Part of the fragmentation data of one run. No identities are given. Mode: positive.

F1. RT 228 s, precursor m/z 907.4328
710.382,87 683.409,91 683.350,220 682.353,999 654.350,428 584.278,80 486.230,371 426.349,81 426.262,99 425.265,299 229.135,325 170.111,76 169.107,149 140.890,80

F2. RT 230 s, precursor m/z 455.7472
439.306,128 373.140,244 325.191,110 289.122,170 282.197,120 259.087,206 231.096,140 230.139,258 229.134,999 214.089,122 185.142,118 183.037,115 141.095,109 132.050,112

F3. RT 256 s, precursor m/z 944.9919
944.989,826 722.716,760 722.428,852 670.304,706 667.291,812 403.876,786 375.199,693 354.127,733 339.273,893 261.038,693 244.111,786 157.992,719 133.949,693 120.052,999

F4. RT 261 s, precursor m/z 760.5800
760.588,167 469.117,103 402.243,116 288.102,157 237.099,107 229.135,460 227.146,114 203.047,106 184.050,999 131.038,101 129.072,106 120.050,99 86.073,119 86.056,182

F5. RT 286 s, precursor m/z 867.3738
456.158,43 455.160,134 454.162,215 453.161,999 438.187,37 437.184,74

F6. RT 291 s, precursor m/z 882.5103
470.304,143 469.306,322 468.301,999 465.234,81 460.745,76 438.194,109 437.184,207 429.940,81 343.148,75 298.679,74 298.119,73 223.051,76 184.049,208 104.071,133

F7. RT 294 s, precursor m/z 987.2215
921.993,242 774.859,111 576.262,132 574.252,204 532.259,113 495.302,153 471.249,233 437.189,299 359.164,289 358.163,999 358.068,115 341.132,115 340.153,197 261.098,118

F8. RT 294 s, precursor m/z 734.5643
734.554,138 570.242,88 438.191,145 437.184,274 322.192,98 320.293,92 318.299,140 318.176,83 317.308,175 316.309,251 185.055,180 184.050,999 149.972,84 119.056,79

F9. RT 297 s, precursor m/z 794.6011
794.603,132 607.498,97 606.558,85 605.545,79 588.208,93 438.184,180 437.184,537 379.183,80 244.867,85 207.977,105 185.053,102 184.050,999 111.981,83 104.072,111

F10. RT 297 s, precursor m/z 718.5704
718.578,125 577.512,93 575.495,86 513.806,95 438.188,129 437.185,145 337.091,81 285.040,91 282.268,125 280.833,81 249.091,84 200.120,85 184.050,999 104.074,112

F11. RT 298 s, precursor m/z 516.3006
458.229,326 457.225,999 366.128,95 311.242,216 283.070,89 184.049,164 150.103,95 146.953,351 121.072,102 111.079,106 104.073,374 95.048,155 86.057,168 80.932,101

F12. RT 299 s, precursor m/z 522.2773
437.182,124 347.074,73 338.267,179 337.262,999 296.121,73 263.219,123 184.051,220 172.996,91 167.956,119 149.104,70 135.095,70 133.068,74 121.071,104 95.050,133

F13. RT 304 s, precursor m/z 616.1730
616.174,999 614.174,120 557.157,644 556.190,99 507.239,108 437.180,149 351.011,99 342.239,120 338.198,120 337.262,138 282.271,108 227.005,111 180.165,108 95.048,96

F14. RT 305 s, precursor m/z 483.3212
405.235,120 337.093,158 311.245,290 299.244,114 219.194,110 187.127,102 185.055,139 184.051,999 135.088,110 121.071,99 118.023,101 104.071,274 98.955,117 81.032,112

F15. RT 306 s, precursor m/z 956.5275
545.332,40 544.320,101 543.318,342 542.316,999 520.328,67 484.248,37 483.241,159 104.072,83

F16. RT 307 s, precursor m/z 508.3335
404.699,130 353.305,118 324.147,101 236.047,139 199.125,122 194.989,135 185.054,195 184.050,999 172.997,139 149.106,122 146.958,107 133.037,118 99.048,120 49.045,135

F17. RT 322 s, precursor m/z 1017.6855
625.449,160 546.273,140 545.333,202 544.334,280 523.356,124 522.350,669 518.321,215 497.332,314 496.332,999 485.258,142 184.081,109 184.048,444 146.963,137 120.032,119

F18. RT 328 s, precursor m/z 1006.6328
585.204,72 544.331,194 532.346,69 524.357,102 523.354,285 522.350,999 518.315,82 485.268,75 367.140,68 339.283,80 311.116,63 228.160,69 184.052,178 74.939,60

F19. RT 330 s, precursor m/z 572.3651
554.370,140 524.219,109 447.224,113 313.256,150 261.089,116 244.117,109 201.102,105 185.054,103 184.050,999 166.039,122 125.959,109 124.969,109 104.074,290 86.060,179

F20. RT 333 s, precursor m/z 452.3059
452.305,164 449.294,74 378.267,134 341.294,72 299.296,95 298.294,366 281.289,220 280.283,999 208.181,75 198.198,72 176.995,85 123.986,72 98.953,68 91.020,71

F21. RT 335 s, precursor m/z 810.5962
810.604,55 808.576,103 751.518,41 749.506,47 627.519,57 625.507,105 479.342,40 207.977,56 185.052,54 184.171,40 184.050,999 146.958,85 124.971,42 109.077,41

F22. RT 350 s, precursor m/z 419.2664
419.268,999 306.298,112 226.236,109 159.056,122 154.986,188 152.972,112 147.088,184 140.032,109 137.071,151 129.060,114 121.066,131 121.032,118 110.069,140 109.000,109

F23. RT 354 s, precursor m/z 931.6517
783.591,79 782.564,131 725.552,90 551.314,84 467.322,413 466.323,999 448.310,159 392.287,100 367.121,78 313.311,99 312.306,228 270.298,269 219.749,79 184.048,123

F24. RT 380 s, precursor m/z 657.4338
639.321,513 527.301,161 472.222,185 434.168,239 433.144,428 415.162,325 387.182,347 331.120,197 324.175,243 323.172,999 267.106,790 259.151,302 219.156,243 84.013,163

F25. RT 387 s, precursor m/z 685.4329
685.435,999 665.465,65 664.431,69 608.391,105 552.335,78 496.261,110 495.271,76 369.168,65 353.256,92 325.157,68 269.089,193 251.082,72 233.059,64 184.050,82

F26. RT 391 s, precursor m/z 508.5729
508.573,999 505.830,43 381.319,43 367.167,49 327.117,43 303.169,49 258.268,47 256.280,57 256.252,107 240.247,49 228.226,43 85.061,65 84.989,46 73.082,49

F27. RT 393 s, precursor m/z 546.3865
546.388,284 528.375,286 473.357,158 394.385,141 393.380,471 392.381,433 376.375,292 375.370,198 374.368,999 307.093,195 154.985,189 142.049,135 123.055,132 119.056,242

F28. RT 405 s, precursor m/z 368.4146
368.415,999 254.134,76 251.063,75 200.126,68 194.075,78 172.055,67 167.985,76 162.075,76 161.113,80 147.089,134 120.932,97 119.056,65 105.035,69 95.050,82

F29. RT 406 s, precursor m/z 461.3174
461.317,999 416.263,71 403.357,94 402.218,100 401.208,71 374.191,74 347.155,74 346.153,146 290.202,75 211.080,96 204.068,86 127.044,140 98.957,82 87.022,73

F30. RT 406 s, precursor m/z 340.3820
340.383,999 324.319,97 311.292,108 310.289,104 296.146,111 282.228,136 280.097,102 264.089,124 247.259,140 216.136,100 188.050,100 108.057,95 104.995,95 97.058,104

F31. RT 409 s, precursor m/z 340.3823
340.380,999 338.329,115 322.092,73 297.162,67 296.134,127 265.107,67 256.245,95 237.120,95 215.076,77 214.080,65 208.107,68 176.047,56 170.032,61 160.053,71

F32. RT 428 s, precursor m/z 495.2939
495.294,999 493.542,98 493.212,55 492.540,173 480.282,57 477.802,55 425.918,56 367.434,61 270.262,126 255.211,179 212.217,54 105.034,53 86.065,58 85.077,56

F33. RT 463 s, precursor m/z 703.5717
600.765,126 532.819,100 459.909,95 357.160,93 350.206,105 339.277,143 279.269,102 221.116,91 186.022,95 184.099,110 184.050,999 147.081,91 135.088,112 86.058,110

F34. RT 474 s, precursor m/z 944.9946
945.001,999 905.353,500 772.730,546 745.999,490 685.802,712 662.585,481 599.411,638 466.335,610 446.225,509 380.113,509 342.103,509 209.060,527 174.221,555 148.006,638

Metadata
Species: Homo sapiens
Acquired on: maXis
Method: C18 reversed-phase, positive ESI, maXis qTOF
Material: sputum
Dataset: Cross Sectional CF Sputum Samples
Repository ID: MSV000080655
